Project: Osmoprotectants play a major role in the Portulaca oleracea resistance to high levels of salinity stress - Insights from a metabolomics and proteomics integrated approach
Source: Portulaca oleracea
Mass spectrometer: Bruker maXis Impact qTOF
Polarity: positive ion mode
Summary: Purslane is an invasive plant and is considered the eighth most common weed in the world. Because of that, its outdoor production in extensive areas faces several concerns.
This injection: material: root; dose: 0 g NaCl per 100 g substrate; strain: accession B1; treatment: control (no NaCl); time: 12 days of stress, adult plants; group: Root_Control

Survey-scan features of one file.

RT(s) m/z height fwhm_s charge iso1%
662 323.1 2.9e3 6 - -
664 323.1 3.0e3 9 - -
665 922.0 2.9e3 9 - -
666 294.9 2.6e3 5 - -
674 371.3 3.1e3 4 - -
674 323.1 2.7e3 6 - -
680 371.3 2.8e3 3 - -
683 371.3 2.9e3 3 - -
686 323.1 2.9e3 5 - -
686 371.3 2.7e3 3 - -
688 323.1 2.8e3 3 - -
688 294.9 2.7e3 4 - -
691 323.1 2.8e3 3 - -
694 323.1 2.7e3 3 - -
696 371.3 3.7e3 7 - -
696 307.2 2.6e3 2 - -
698 338.3 3.6e3 624 - -
699 323.1 3.3e3 3 - -
700 371.3 2.9e3 2 - -
702 323.1 3.4e3 9 - -
702 371.3 3.1e3 4 - -
706 585.4 6.3e3 56 - -
706 647.5 2.8e3 16 - -
707 294.9 3.2e3 3 - -
708 470.5 2.7e3 17 1 44
709 371.3 3.9e3 9 - -
718 323.1 3.4e3 9 - -
719 585.4 6.3e3 56 - -
726 371.3 3.5e3 13 - -
726 323.1 3.1e3 8 - -
727 585.3 4.5e3 2 - -
727 873.6 3.4e3 15 - -
728 371.3 3.0e3 3 - -
730 871.6 1.4e4 17 1 60
733 294.9 2.7e3 8 - -
735 371.3 3.1e3 6 - -
738 294.9 3.0e3 4 - -
739 371.3 2.8e3 6 - -
740 323.1 3.2e3 4 - -
741 371.2 2.7e3 1 - -
745 371.3 3.0e3 3 - -
748 371.3 3.1e3 7 - -
748 323.1 3.2e3 5 - -
750 323.1 3.2e3 2 - -
754 294.9 2.8e3 3 - -
754 371.3 3.3e3 1 - -
758 585.4 5.7e3 33 - -
759 429.2 4.5e3 218 - -
760 323.1 3.3e3 5 - -
760 371.3 3.2e3 2 - -
761 294.9 2.8e3 3 - -
765 294.9 2.7e3 5 - -
766 323.1 2.9e3 6 - -
769 294.9 3.0e3 5 - -
770 585.4 5.7e3 22 - -
772 371.3 3.3e3 3 - -
774 371.3 2.9e3 2 - -
775 323.1 3.1e3 9 - -
782 323.1 3.5e3 6 - -
786 371.3 3.7e3 4 - -
789 294.9 3.2e3 8 - -
790 305.1 6.2e3 28 - -
794 323.1 3.3e3 7 - -
801 371.3 3.0e3 4 - -
802 305.1 6.1e3 9 - -
802 471.8 3.7e3 3 - -
803 371.3 3.2e3 3 - -
804 323.1 3.8e3 7 - -
807 371.3 3.4e3 7 - -
811 323.1 4.0e3 4 1 29
813 305.1 6.6e3 9 - -
814 892.7 3.0e3 6 - -
814 371.3 3.3e3 2 - -
815 289.2 2.6e3 22 - -
816 323.1 2.9e3 6 - -
819 585.4 5.9e3 140 - -
819 892.7 3.3e3 8 1 88
820 913.7 2.7e3 14 1 75
821 409.4 3.6e3 8 1 39
822 371.3 3.5e3 2 - -
822 676.5 2.8e3 16 - -
823 659.6 3.3e3 15 - -
823 371.3 3.6e3 3 - -
824 675.5 4.8e3 14 - -
826 323.1 3.2e3 4 - -
832 654.6 3.6e3 2 1 48
834 371.3 4.2e3 5 - -
835 323.1 3.9e3 10 - -
837 371.3 3.3e3 3 - -
838 413.3 6.0e3 118 - -
838 323.1 3.1e3 4 - -
839 675.5 3.2e3 5 - -
839 294.9 2.6e3 9 - -
841 654.6 3.2e3 5 - -
843 323.1 3.4e3 2 - -
846 305.1 6.8e3 41 - -
849 371.3 3.5e3 10 - -
850 294.9 2.7e3 13 - -
854 371.3 3.9e3 6 - -
857 371.3 3.3e3 4 - -
862 323.1 3.3e3 7 - -
862 371.3 3.1e3 3 - -
862 294.9 2.7e3 7 - -
864 868.7 4.5e3 9 1 73
866 889.7 3.5e3 15 1 59
866 305.1 6.5e3 18 - -
866 894.7 3.0e3 2 - -
867 371.3 3.3e3 5 - -
870 894.8 6.4e3 4 - -
872 868.7 4.4e3 4 - -
872 323.1 3.4e3 9 - -
872 371.3 3.5e3 4 - -
875 894.8 8.7e3 7 1 58
876 915.7 5.4e3 12 1 68
878 305.1 7.0e3 14 - -
882 397.4 2.9e3 7 - -
885 323.1 3.3e3 5 - -
886 371.3 3.5e3 7 - -
890 397.4 3.2e3 4 - -
891 323.1 3.9e3 8 - -
895 397.4 3.7e3 4 - -
897 397.4 4.2e3 4 - -
897 694.6 4.2e3 13 - -
898 699.6 3.3e3 35 1 66
898 716.6 3.5e3 38 1 48
899 694.6 4.8e3 14 - -
901 715.6 6.3e3 32 - -
902 323.1 3.7e3 6 - -
903 397.4 4.6e3 4 - -
903 371.3 3.5e3 2 - -
906 844.7 3.4e3 16 1 69
906 307.2 2.7e3 3 1 25
908 397.4 3.7e3 5 - -
908 371.3 3.6e3 11 - -
911 323.1 3.5e3 11 - -
913 397.4 3.5e3 4 - -
917 703.6 3.4e3 13 - -
917 323.1 2.8e3 4 - -
917 397.4 2.6e3 7 - -
918 872.8 4.6e3 12 - -
920 371.3 3.5e3 4 - -
920 323.1 3.3e3 3 - -
921 897.8 3.2e3 5 - -
922 891.7 1.2e4 13 1 59
922 294.9 2.6e3 20 - -
923 870.8 1.9e4 12 1 57
923 896.8 5.5e3 7 - -
924 875.7 5.8e3 12 1 77
924 323.1 3.7e3 6 - -
926 897.8 4.9e3 2 - -
926 371.3 3.6e3 3 - -
927 917.7 4.6e3 11 1 63
927 896.8 7.9e3 3 1 62
931 371.3 3.7e3 7 - -
932 447.3 4.4e3 889 - -
932 759.7 2.7e3 6 - -
934 585.4 4.9e3 11 - -
934 307.2 3.2e3 11 - -
936 775.7 4.0e3 11 - -
936 754.7 4.6e3 11 - -
936 371.3 3.8e3 5 - -
938 755.7 3.4e3 10 1 30
938 759.7 3.0e3 5 1 76
941 323.1 4.1e3 5 - -
944 323.1 3.8e3 3 - -
945 305.1 7.2e3 73 - -
945 371.3 3.7e3 7 - -
946 585.4 5.1e3 134 - -
946 323.1 3.6e3 3 - -
948 371.3 3.9e3 10 - -
950 307.2 2.9e3 23 - -
952 323.1 3.3e3 4 - -
954 846.8 3.5e3 6 - -
955 371.3 3.9e3 10 - -
958 922.0 3.5e3 299 - -
958 371.3 3.9e3 4 - -
960 323.1 3.7e3 10 - -
962 846.8 6.8e3 15 1 66
962 766.6 5.1e3 5 - -
963 338.3 3.4e3 76 - -
964 787.6 3.5e3 11 1 61
964 323.1 3.7e3 4 - -
965 766.6 5.4e3 6 - -
965 371.3 3.6e3 6 - -
965 878.7 4.3e3 12 - -
966 895.7 4.1e3 12 - -
967 867.7 4.1e3 11 1 65
967 371.3 3.8e3 5 - -
967 767.7 3.5e3 12 - -
968 872.8 2.4e4 11 1 66
969 893.7 1.3e4 12 1 61
969 877.7 7.0e3 12 - -
969 880.7 2.9e3 11 - -
970 547.4 7.7e3 478 1 46
970 323.1 4.0e3 5 - -
970 898.8 2.8e3 4 - -
972 323.1 3.3e3 3 - -
972 922.0 3.1e3 6 - -
973 371.3 4.0e3 6 - -
974 294.9 2.6e3 33 - -
977 323.1 3.0e3 2 - -
978 371.3 3.4e3 2 - -
983 922.0 3.3e3 19 - -
985 371.3 4.0e3 4 - -
986 435.3 3.6e3 423 - -
989 898.8 5.5e3 12 1 74
989 919.7 2.9e3 12 - -
990 371.3 3.9e3 3 - -
992 305.1 5.6e3 2 - -
993 371.3 3.7e3 3 - -
993 822.8 3.0e3 29 - -
995 323.1 3.4e3 12 - -
996 371.3 4.8e3 2 - -
1000 371.3 4.1e3 14 - -
1002 323.1 3.6e3 2 - -
1002 305.1 7.0e3 9 - -
1002 429.2 2.7e3 70 - -
1003 323.1 3.1e3 5 - -
1004 782.8 3.2e3 11 - -
1004 323.1 4.1e3 5 - -
1004 371.2 3.4e3 8 - -
1005 922.0 2.8e3 2 - -
1007 875.8 3.7e3 3 - -
1007 922.0 3.0e3 3 - -
1007 871.7 2.7e3 12 - -
1008 853.7 6.6e3 11 - -
1008 848.8 1.8e4 12 1 65
1009 869.7 9.6e3 12 1 67
1009 854.7 3.7e3 12 1 33
1010 305.1 7.6e3 13 - -
1010 896.7 3.4e3 5 - -
1013 895.7 5.2e3 12 - -
1013 371.3 3.5e3 4 - -
1013 876.8 2.6e3 12 - -
1013 879.7 3.2e3 12 1 70
1014 896.7 3.5e3 8 - -
1015 874.8 9.7e3 4 1 67
1016 323.1 3.5e3 3 - -
1018 371.3 3.9e3 3 - -
1020 874.8 3.6e3 8 - -
1020 371.3 3.5e3 2 - -
1021 323.1 3.3e3 2 - -
1021 305.1 7.1e3 9 - -
1023 338.3 3.6e3 11 - -
1025 371.3 3.9e3 5 - -
1028 323.1 3.5e3 2 - -
1028 371.3 3.0e3 2 - -
1031 323.1 3.2e3 4 - -
1031 874.9 3.2e3 3 - -
1031 307.2 2.6e3 10 - -
1032 900.8 5.8e3 15 1 69
1032 874.8 3.2e3 7 - -
1034 921.7 3.5e3 14 - -
1035 323.1 3.2e3 2 - -
1036 922.0 3.6e3 17 - -
1038 371.3 4.3e3 3 - -
1040 305.1 6.6e3 17 - -
1042 323.1 3.7e3 7 - -
1045 323.1 3.1e3 3 - -
1046 371.3 4.3e3 6 - -
1046 305.1 6.2e3 9 - -
1048 323.1 4.0e3 5 - -
1051 305.1 6.2e3 2 - -
1053 922.0 3.0e3 4 - -
1053 305.1 6.3e3 2 - -
1053 323.1 3.2e3 2 - -
1053 824.8 2.8e3 12 - -
1055 371.3 3.6e3 5 - -
1055 307.2 2.6e3 3 1 30
1055 338.3 3.4e3 69 - -
1056 824.8 2.7e3 10 - -
1057 289.2 2.8e3 265 - -
1058 323.1 3.2e3 7 - -
1058 872.7 2.6e3 13 1 45
1059 850.8 7.2e3 13 1 61
1060 371.3 4.3e3 4 - -
1060 871.7 4.1e3 14 - -
1062 371.3 3.6e3 2 - -
1062 922.0 3.5e3 10 - -
1062 323.1 3.3e3 5 - -
1064 897.7 3.2e3 9 - -
1067 371.3 3.5e3 2 - -
1068 323.1 3.3e3 3 1 34
1069 294.9 2.7e3 16 - -
1069 897.7 4.5e3 5 - -
1070 922.0 3.5e3 15 - -
1071 323.1 3.8e3 2 - -
1072 371.3 4.2e3 5 - -
1073 305.1 6.8e3 2 - -
1073 897.7 4.1e3 5 1 67
1073 371.3 3.4e3 3 - -
1074 323.2 4.0e3 3 - -
1076 897.7 4.9e3 4 - -
1077 876.8 7.8e3 21 1 68
1077 902.8 3.7e3 19 - -
1078 323.1 3.6e3 3 - -
1078 903.8 2.7e3 18 - -
1079 371.3 4.0e3 5 1 38
1080 622.0 3.4e3 229 - -
1083 371.3 4.1e3 3 - -
1084 323.1 3.4e3 9 - -
1085 305.1 8.0e3 27 - -
1085 294.9 2.6e3 12 - -
1085 371.3 3.9e3 2 - -
1085 922.0 3.6e3 4 1 35
1088 371.3 4.0e3 4 - -
1093 371.3 4.0e3 3 - -
1094 585.4 4.8e3 39 - -
1094 323.1 3.8e3 8 - -
1094 922.0 3.5e3 52 - -
1098 435.3 2.7e3 11 - -
1099 323.1 2.7e3 3 - -
1102 323.1 2.9e3 2 - -
1107 371.3 2.6e3 2 - -
1156 922.0 2.7e3 42 - -
1170 371.3 2.6e3 5 - -
1171 294.9 2.6e3 17 1 32
1187 294.9 2.8e3 18 - -
1202 294.9 2.8e3 2 1 25
